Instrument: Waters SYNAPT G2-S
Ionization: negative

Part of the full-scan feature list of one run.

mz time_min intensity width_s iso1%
423.075 1.65 3.7e2 23 -
152.035 1.71 1.7e3 29 -
265.092 1.71 8.8e2 25 -
371.083 1.79 1.8e3 20 -
435.139 1.79 1.3e3 17 -
154.050 1.79 1.2e3 17 -
307.046 1.79 1.2e3 24 -
329.049 1.79 6.6e2 17 -
356.094 1.84 1.8e3 21 -
431.118 1.84 1.6e3 20 -
229.071 1.84 1.6e3 24 -
262.075 1.84 1.5e3 25 -
246.044 1.84 1.4e3 17 -
202.072 1.84 1.3e3 13 -
166.051 1.84 1.0e3 25 -
213.088 1.84 8.9e2 21 -
379.064 1.93 1.7e3 24 -
333.079 1.93 1.5e3 12 -
355.064 1.93 1.4e3 20 -
366.082 1.93 1.1e3 32 -
417.102 1.93 1.0e3 16 -
273.061 1.93 9.1e2 25 -
217.071 1.93 9.0e2 20 -
388.127 1.93 6.6e2 25 -
199.061 1.93 6.3e2 29 -
189.077 1.98 1.8e3 32 -
195.030 1.98 1.7e3 20 -
403.122 1.98 1.5e3 29 -
391.124 1.98 1.5e3 24 -
187.061 1.98 1.4e3 29 -
274.986 1.98 1.4e3 29 -
367.065 1.98 1.1e3 32 -
164.035 1.98 1.1e3 24 -
485.129 1.98 9.7e2 36 -
405.138 1.98 9.2e2 29 -
427.086 1.98 8.0e2 24 -
171.066 1.98 5.2e2 32 -
292.085 2.04 1.7e3 25 -
387.092 2.04 1.6e3 29 -
433.133 2.04 9.7e2 20 -
497.125 2.13 6.5e2 41 -
209.044 2.19 1.8e3 29 -
303.144 2.19 1.7e3 24 -
419.154 2.19 1.5e3 46 -
467.119 2.19 9.0e2 58 -
241.071 2.19 7.7e2 42 -
327.070 2.27 1.8e3 34 -
291.054 2.27 1.7e3 20 -
315.017 2.27 1.5e3 32 -
479.119 2.27 1.3e3 24 -
417.138 2.27 1.3e3 53 -
265.072 2.27 1.2e3 34 -
287.149 2.27 9.9e2 37 -
423.089 2.27 7.9e2 32 -
283.117 2.27 6.1e2 29 -
337.092 2.33 1.8e3 20 -
261.134 2.33 1.7e3 29 -
251.055 2.33 1.4e3 29 -
306.100 2.33 1.1e3 32 -
320.116 2.33 9.9e2 37 -
303.086 2.41 1.8e3 29 -
469.132 2.41 1.6e3 32 -
441.137 2.41 1.1e3 49 -
284.023 2.41 8.7e2 29 -
443.154 2.47 1.2e3 74 -
303.054 2.47 8.5e2 57 -
221.046 2.53 1.3e3 45 -
451.124 2.53 9.2e2 46 -
331.090 2.53 8.8e2 20 -
471.184 2.53 8.0e2 17 -
331.012 2.53 7.3e2 29 -
329.123 2.61 1.8e3 41 -
191.071 2.61 1.6e3 29 -
131.036 2.61 1.2e3 29 -
343.049 2.61 1.2e3 37 -
278.104 2.61 1.2e3 28 -
455.118 2.61 1.2e3 49 -
253.071 2.61 7.5e2 28 -
223.097 2.66 1.2e3 12 -
453.137 2.66 1.0e3 37 -
330.099 2.66 7.7e2 21 -
307.116 2.66 5.5e2 52 -
495.151 2.66 5.3e2 40 -
429.176 2.74 1.7e3 41 -
507.207 2.74 1.5e3 32 -
335.185 2.74 6.1e2 28 -
467.152 2.80 1.7e3 40 -
254.995 2.80 1.5e3 20 -
279.086 2.80 1.1e3 37 -
327.054 2.80 5.5e2 37 -
360.138 3.00 1.8e3 24 -
295.116 3.00 1.3e3 25 -
463.084 3.00 1.3e3 37 -
221.080 3.08 1.8e3 25 -
171.102 3.08 1.4e3 25 -
469.129 3.08 9.8e2 17 -
179.034 3.08 8.9e2 25 -
460.152 3.08 7.8e2 20 -
315.054 3.08 5.1e2 37 -
273.170 3.08 4.3e2 40 -
419.189 3.08 4.2e2 28 -
437.108 3.14 1.6e3 13 -
147.045 3.14 1.6e3 21 -
469.166 3.14 1.2e3 21 -
407.135 3.14 5.5e2 32 -
289.070 3.14 5.4e2 50 -
493.132 3.14 5.2e2 57 -
477.136 3.14 4.3e2 53 -
381.117 3.22 1.7e3 17 -
425.142 3.22 1.4e3 37 -
595.162 3.22 1.2e3 37 -
346.132 3.22 1.0e3 28 -
333.191 3.22 9.7e2 24 -
333.136 3.22 8.3e2 42 -
256.118 3.22 7.2e2 57 -
185.118 3.28 1.7e3 24 -
425.179 3.28 1.6e3 17 -
451.122 3.28 1.2e3 50 -
271.028 3.28 1.2e3 17 -
549.162 3.28 5.9e2 21 -
245.080 3.28 4.7e2 57 -
180.972 3.28 3.9e2 57 -
301.165 3.28 2.7e2 37 -
285.133 3.36 1.6e3 15 -
280.096 3.36 1.5e3 12 -
162.023 3.36 1.1e3 37 -
451.117 3.36 7.8e2 32 -
477.175 3.36 7.6e2 41 -
281.101 3.36 5.9e2 20 -
253.144 3.36 5.2e2 28 -
490.171 3.42 1.2e3 20 -
497.185 3.42 8.0e2 17 -
313.164 3.42 6.9e2 37 -
471.183 3.47 1.4e3 37 -
313.037 3.47 1.2e3 50 -
221.082 3.47 7.8e2 17 -
233.081 3.47 7.5e2 78 -
259.060 3.47 6.1e2 28 -
141.092 3.55 1.7e3 20 -
147.043 3.55 1.7e3 12 -
164.072 3.55 1.3e3 15 -
329.102 3.55 1.1e3 20 -
269.138 3.55 1.1e3 48 -
355.100 3.55 5.1e2 41 -
112.985 3.61 1.8e3 65 -
130.966 3.61 1.3e3 45 -
229.051 3.61 8.2e2 37 -
347.166 3.61 7.7e2 40 -
339.017 3.61 7.5e2 21 -
316.946 3.61 6.0e2 61 -
406.179 3.61 2.9e2 53 -
455.187 3.69 1.1e3 20 -
499.080 3.69 1.1e3 21 -
381.117 3.75 1.8e3 20 -
333.062 3.75 1.3e3 20 -
415.155 3.75 8.4e2 40 -
317.158 3.75 4.2e2 45 -
473.127 3.83 1.8e3 20 -
229.144 3.83 1.5e3 28 -
417.064 3.83 1.5e3 12 -
495.110 3.83 1.2e3 20 -
839.266 3.83 1.1e3 20 -
387.164 3.83 1.1e3 15 -
537.064 3.83 9.4e2 48 39
453.068 3.83 7.8e2 28 -
397.863 3.83 5.1e2 37 -
287.092 3.83 2.9e2 45 -
149.060 3.89 1.4e3 20 -
377.143 3.89 1.4e3 20 -
559.197 3.89 1.3e3 20 -
242.942 3.89 5.4e2 40 -
781.281 3.89 5.2e2 32 -
805.291 3.89 4.2e2 25 -
247.097 3.89 4.2e2 72 -
421.111 3.89 4.1e2 73 -
523.094 3.89 3.6e2 37 -
251.091 3.95 1.8e3 20 -
201.022 3.95 1.5e3 12 -
479.115 3.95 9.7e2 25 -
671.223 3.95 5.9e2 28 -
281.101 3.95 4.5e2 20 -
291.122 3.95 4.3e2 28 -
387.073 4.03 1.4e3 17 -
487.116 4.03 1.2e3 20 -
361.094 4.03 1.0e3 33 -
213.088 4.03 7.4e2 21 -
427.154 4.03 7.3e2 20 -
271.154 4.03 7.3e2 97 -
555.102 4.03 6.4e2 37 -
546.046 4.08 1.8e3 24 -
401.179 4.08 1.5e3 28 -
669.094 4.08 1.3e3 48 -
595.092 4.08 9.8e2 24 -
617.079 4.08 9.0e2 20 -
549.094 4.08 8.7e2 40 -
586.034 4.08 5.6e2 28 -
437.107 4.16 9.5e2 17 -
564.052 4.16 6.4e2 24 -
334.131 4.16 5.0e2 32 -
532.145 4.22 1.7e3 17 -
